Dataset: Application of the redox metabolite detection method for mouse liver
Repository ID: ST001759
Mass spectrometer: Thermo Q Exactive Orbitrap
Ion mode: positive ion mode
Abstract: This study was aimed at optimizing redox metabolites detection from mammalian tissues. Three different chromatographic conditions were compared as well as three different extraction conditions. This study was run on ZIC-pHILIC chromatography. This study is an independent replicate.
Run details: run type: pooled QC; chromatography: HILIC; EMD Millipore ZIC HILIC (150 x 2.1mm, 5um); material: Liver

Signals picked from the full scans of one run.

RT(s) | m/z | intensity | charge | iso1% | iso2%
421 | 180.102 | 2.3e4 | - | - | -
421 | 903.819 | 2.2e4 | - | - | -
421 | 418.157 | 2.1e4 | - | - | -
421 | 105.954 | 2.0e4 | - | - | -
422 | 120.066 | 5.1e4 | - | - | -
422 | 124.100 | 4.8e4 | - | - | -
422 | 425.287 | 3.0e4 | - | - | -
422 | 551.218 | 2.8e4 | - | - | -
422 | 188.054 | 2.5e4 | - | - | -
422 | 259.190 | 2.4e4 | - | - | -
422 | 760.219 | 2.2e4 | - | - | -
422 | 237.052 | 2.2e4 | - | - | -
422 | 422.869 | 2.0e4 | - | - | -
424 | 368.094 | 5.3e4 | - | - | -
424 | 270.217 | 3.7e4 | - | - | -
424 | 202.043 | 3.7e4 | - | - | -
424 | 198.113 | 3.1e4 | - | - | -
424 | 304.899 | 3.1e4 | - | - | -
424 | 294.264 | 2.1e4 | - | - | -
424 | 121.101 | 1.9e4 | - | - | -
425 | 168.946 | 5.3e4 | - | - | -
425 | 170.165 | 4.7e4 | - | - | -
425 | 239.128 | 2.7e4 | - | - | -
425 | 159.100 | 2.3e4 | - | - | -
425 | 170.129 | 2.2e4 | - | - | -
427 | 221.111 | 4.5e4 | - | - | -
427 | 476.322 | 4.0e4 | - | - | -
427 | 162.050 | 3.8e4 | - | - | -
427 | 364.342 | 2.9e4 | - | - | -
427 | 535.265 | 2.8e4 | - | - | -
427 | 277.237 | 2.7e4 | - | - | -
427 | 288.253 | 2.5e4 | - | - | -
427 | 102.055 | 2.3e4 | - | - | -
427 | 194.154 | 1.9e4 | - | - | -
428 | 220.199 | 2.4e4 | - | - | -
428 | 212.165 | 2.4e4 | - | - | -
430 | 153.994 | 2.5e4 | - | - | -
430 | 348.070 | 2.3e4 | - | - | -
430 | 417.377 | 2.1e4 | - | - | -
430 | 131.118 | 2.0e4 | - | - | -
431 | 152.057 | 3.5e4 | - | - | -
431 | 156.077 | 2.4e4 | - | - | -
431 | 223.097 | 2.0e4 | - | - | -
433 | 141.139 | 7.6e4 | - | - | -
433 | 808.145 | 4.2e4 | - | - | -
433 | 408.368 | 2.7e4 | - | - | -
433 | 153.132 | 2.6e4 | - | - | -
433 | 457.158 | 2.5e4 | - | - | -
433 | 222.113 | 2.3e4 | - | - | -
434 | 284.099 | 5.9e4 | - | - | -
434 | 235.154 | 3.4e4 | - | - | -
434 | 473.320 | 2.4e4 | - | - | -
436 | 240.109 | 7.4e4 | - | - | -
436 | 306.081 | 5.0e4 | - | - | -
436 | 230.027 | 3.4e4 | - | - | -
436 | 234.149 | 3.0e4 | - | - | -
436 | 127.112 | 2.9e4 | - | - | -
436 | 126.091 | 2.8e4 | - | - | -
436 | 249.206 | 2.2e4 | - | - | -
436 | 425.215 | 2.2e4 | - | - | -
436 | 259.190 | 1.8e4 | - | - | -
437 | 274.910 | 4.3e4 | - | - | -
437 | 262.091 | 3.6e4 | - | - | -
437 | 183.138 | 2.9e4 | - | - | -
437 | 344.892 | 2.6e4 | - | - | -
439 | 234.918 | 7.5e4 | - | - | -
439 | 270.279 | 3.6e4 | - | - | -
439 | 184.153 | 2.7e4 | - | - | -
439 | 175.133 | 2.6e4 | - | - | -
439 | 190.035 | 2.6e4 | - | - | -
439 | 156.102 | 2.6e4 | - | - | -
439 | 208.045 | 2.5e4 | - | - | -
439 | 333.300 | 2.5e4 | - | - | -
439 | 376.306 | 2.4e4 | - | - | -
439 | 192.123 | 2.3e4 | - | - | -
439 | 242.284 | 2.3e4 | - | - | -
439 | 355.117 | 2.2e4 | - | - | -
440 | 361.222 | 2.7e4 | - | - | -
440 | 159.065 | 2.7e4 | - | - | -
440 | 535.265 | 2.7e4 | - | - | -
440 | 90.055 | 2.6e4 | - | - | -
440 | 270.315 | 2.5e4 | - | - | -
440 | 122.096 | 2.3e4 | - | - | -
442 | 242.125 | 2.9e4 | - | - | -
443 | 155.043 | 4.4e4 | - | - | -
443 | 225.072 | 4.2e4 | - | - | -
443 | 126.103 | 3.5e4 | - | - | -
443 | 329.159 | 2.3e4 | - | - | -
443 | 184.133 | 2.2e4 | - | - | -
445 | 115.050 | 7.4e4 | - | - | -
445 | 160.035 | 3.2e4 | - | - | -
445 | 241.117 | 2.4e4 | - | - | -
445 | 189.149 | 2.2e4 | - | - | -
446 | 133.061 | 7.2e4 | - | - | -
446 | 147.044 | 3.8e4 | - | - | -
446 | 119.049 | 3.4e4 | - | - | -
446 | 220.133 | 3.3e4 | - | - | -
446 | 658.509 | 2.7e4 | - | - | -
446 | 457.158 | 2.2e4 | - | - | -
446 | 233.915 | 1.9e4 | - | - | -
